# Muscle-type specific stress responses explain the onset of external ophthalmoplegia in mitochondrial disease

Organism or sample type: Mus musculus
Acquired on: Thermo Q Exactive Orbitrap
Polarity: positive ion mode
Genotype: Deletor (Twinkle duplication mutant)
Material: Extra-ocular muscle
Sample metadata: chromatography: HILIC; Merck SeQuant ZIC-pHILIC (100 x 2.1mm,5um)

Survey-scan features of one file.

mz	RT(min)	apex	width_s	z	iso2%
404.187	4.64	8.2e4	16	-	-
144.138	4.66	1.4e6	7	-	-
90.055	4.66	6.0e5	41	-	-
232.166	4.66	3.1e5	16	-	-
110.060	4.66	3.1e5	14	-	-
240.102	4.66	1.5e5	18	-	-
59.073	4.66	1.4e5	35	-	-
304.317	4.66	1.4e5	12	-	-
186.185	4.66	1.0e5	47	-	-
60.081	4.66	8.9e4	47	-	-
232.170	4.68	1.2e5	16	-	-
247.117	4.68	1.2e5	22	-	-
206.102	4.68	8.0e4	29	-	-
58.065	4.70	3.3e5	55	-	-
85.028	4.70	1.8e5	15	-	-
149.023	4.70	1.6e5	48	-	-
98.060	4.70	1.6e5	13	-	-
228.123	4.70	8.4e4	18	-	-
143.070	4.72	3.4e5	25	-	-
158.092	4.72	1.0e5	19	-	-
276.126	4.74	2.6e5	18	-	-
118.082	4.74	9.7e4	14	-	-
304.282	4.76	1.6e5	13	-	-
342.202	4.76	1.0e5	42	-	-
244.227	4.76	9.0e4	33	-	-
212.085	4.76	8.6e4	9	-	-
504.176	4.76	8.6e4	19	-	-
234.077	4.78	3.0e5	49	-	-
118.092	4.78	9.7e4	13	-	-
315.158	4.78	9.4e4	33	-	-
232.164	4.80	2.9e5	20	-	-
113.035	4.80	2.4e5	12	-	-
233.152	4.80	1.4e5	16	-	-
260.095	4.80	1.3e5	22	-	-
212.237	4.80	1.1e5	23	-	-
120.066	4.80	1.1e5	25	-	-
230.085	4.80	1.0e5	12	-	-
239.139	4.82	1.6e6	115	-	-
194.085	4.82	1.4e6	85	1	7
213.098	4.82	8.7e5	125	1	-
376.233	4.82	6.4e5	35	1	-
214.091	4.82	5.8e5	143	-	-
306.307	4.82	5.4e5	33	-	-
265.128	4.82	2.3e5	15	-	-
256.166	4.82	1.7e5	77	-	-
141.091	4.82	1.3e5	30	-	-
201.112	4.82	1.3e5	62	-	-
267.159	4.82	8.9e4	43	-	-
312.130	4.82	8.1e4	22	-	-
260.934	4.82	7.8e4	18	-	-
253.128	4.84	4.8e5	16	-	-
172.080	4.84	1.9e5	20	-	-
391.284	4.84	1.4e5	49	-	-
234.097	4.84	1.2e5	12	-	-
290.135	4.84	1.0e5	15	-	-
419.131	4.85	3.3e5	27	1	-
121.101	4.85	8.8e4	20	-	-
82.053	4.87	8.3e5	5	1	-
252.108	4.87	2.9e5	14	-	-
91.054	4.87	1.9e5	26	-	-
419.315	4.87	1.8e5	68	-	-
229.107	4.87	1.6e5	25	-	-
245.125	4.87	1.1e5	13	-	-
304.175	4.87	1.1e5	42	-	-
243.159	4.87	9.1e4	23	-	-
328.011	4.87	7.9e4	35	-	-
205.118	4.89	1.3e5	21	-	-
73.016	4.89	1.1e5	14	-	-
197.154	4.89	1.0e5	29	-	-
166.144	4.89	7.9e4	14	-	-
103.050	4.91	2.6e5	14	-	-
185.092	4.91	1.2e5	18	-	-
168.033	4.93	1.2e5	15	-	-
472.174	4.93	1.1e5	7	-	-
132.077	4.95	2.3e5	8	-	-
506.236	4.95	1.2e5	9	-	-
141.114	4.95	1.1e5	87	-	-
154.086	4.95	9.5e4	20	-	-
260.149	4.95	8.5e4	27	-	-
171.076	4.97	2.0e6	30	-	-
178.053	4.97	1.1e6	21	1	-
119.070	4.97	5.4e5	24	-	-
179.118	4.97	4.1e5	17	-	-
268.063	4.97	1.6e5	8	-	-
197.092	4.97	8.9e4	49	-	-
261.169	4.97	7.7e4	18	-	-
103.039	4.99	4.4e5	22	-	-
137.059	4.99	3.6e5	9	-	-
149.117	4.99	3.1e5	81	-	-
308.170	4.99	1.2e5	5	-	-
213.094	4.99	8.7e4	10	-	-
230.139	5.01	1.5e6	21	1	-
147.065	5.01	8.8e5	24	1	-
268.146	5.01	3.0e5	16	-	-
189.087	5.01	1.2e5	26	-	-
85.028	5.01	1.1e5	24	-	-
180.159	5.01	8.8e4	54	-	-
120.091	5.01	8.8e4	42	-	-
136.057	5.03	4.3e5	24	-	-
112.039	5.03	1.2e5	12	-	-
